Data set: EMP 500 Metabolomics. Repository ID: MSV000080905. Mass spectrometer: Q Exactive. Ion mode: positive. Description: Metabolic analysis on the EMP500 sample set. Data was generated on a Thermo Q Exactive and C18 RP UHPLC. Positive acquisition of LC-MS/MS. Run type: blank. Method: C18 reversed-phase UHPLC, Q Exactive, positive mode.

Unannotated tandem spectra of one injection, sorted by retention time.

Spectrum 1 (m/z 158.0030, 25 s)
strong (>30%): 125.0025 106.9919 97.0076 128.9507
medium (5-30%): 55.9348 146.9613 135.9453 74.9311 84.9597 153.9557 128.0705 111.9683 125.9611 78.9972

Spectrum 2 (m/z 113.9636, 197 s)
strong (>30%): 71.0294
medium (5-30%): 80.0345 72.9374 90.9477
weak (<5%): 62.0242 100.0243 96.0808 91.0010 87.0076 69.0338 113.9637 90.0008 99.0059 108.9582

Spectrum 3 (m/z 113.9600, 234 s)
strong (>30%): 71.0294
medium (5-30%): 80.0345 72.9374
weak (<5%): 62.0241 100.0243 90.9477 91.0010 90.0007 96.0807 69.0338 79.0543

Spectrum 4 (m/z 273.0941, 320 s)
strong (>30%): 273.0940
medium (5-30%): 80.9477 230.1396
weak (<5%): 231.1230 238.9495 82.9448 155.9754 190.0974 119.1408 95.0551 188.7761 109.0378 57.9314

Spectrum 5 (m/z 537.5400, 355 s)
strong (>30%): 282.2783 281.2946
medium (5-30%): 299.3046 283.2823 537.5343
weak (<5%): 80.9483 89.0597 82.9449 310.3118 73.0286 133.0857 124.0867 57.0705 424.9684

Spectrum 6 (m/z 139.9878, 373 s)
strong (>30%): 116.9719
medium (5-30%): 139.9878 57.9352 98.9612 56.0499
weak (<5%): 99.0552 117.9804 132.9666 114.9562 125.9723 75.9458 115.9640 98.0601 121.0393

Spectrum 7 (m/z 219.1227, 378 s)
strong (>30%): 87.0441 155.9333 137.9227
medium (5-30%): 153.9370 201.0735 178.9497 219.1254 173.9435
weak (<5%): 154.9361 177.1140 59.0496 74.9227 130.8949 136.9281

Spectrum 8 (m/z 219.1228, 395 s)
strong (>30%): 87.0441 155.9333
medium (5-30%): 137.9221 201.0732 219.1248 153.9372
weak (<5%): 178.9494 154.9381 177.1133 160.0870 178.0978 144.0180 88.0473 59.0497

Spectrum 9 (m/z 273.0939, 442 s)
strong (>30%): 273.0944
medium (5-30%): 230.1397 231.1240
weak (<5%): 232.0698 64.9778 231.1442 106.8930 145.1684 124.0879

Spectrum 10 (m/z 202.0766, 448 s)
strong (>30%): 202.0773
medium (5-30%): 173.0786
weak (<5%): 161.0693 128.1427 161.1069

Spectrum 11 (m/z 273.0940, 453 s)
strong (>30%): 273.0944
medium (5-30%): 230.1396
weak (<5%): 231.1248 232.0699 70.9793

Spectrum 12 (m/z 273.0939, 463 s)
strong (>30%): 273.0944
medium (5-30%): 230.1402
weak (<5%): 232.0699 231.1435 149.0721 64.9779 232.1267 231.1222 191.8223 60.0758

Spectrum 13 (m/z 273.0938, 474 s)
strong (>30%): 273.0943
medium (5-30%): 230.1400
weak (<5%): 232.0693 162.9984 231.1240 231.1438 136.0495 54.0612 64.9782

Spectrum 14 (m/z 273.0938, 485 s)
strong (>30%): 273.0942
medium (5-30%): 230.1402
weak (<5%): 232.0696 231.1234 162.9978 90.9766 149.0709 64.9778 148.0869 231.1443 58.9855

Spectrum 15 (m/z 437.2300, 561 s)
strong (>30%): 437.2351
medium (5-30%): 149.0233
weak (<5%): 167.0327 100.0705 59.9779
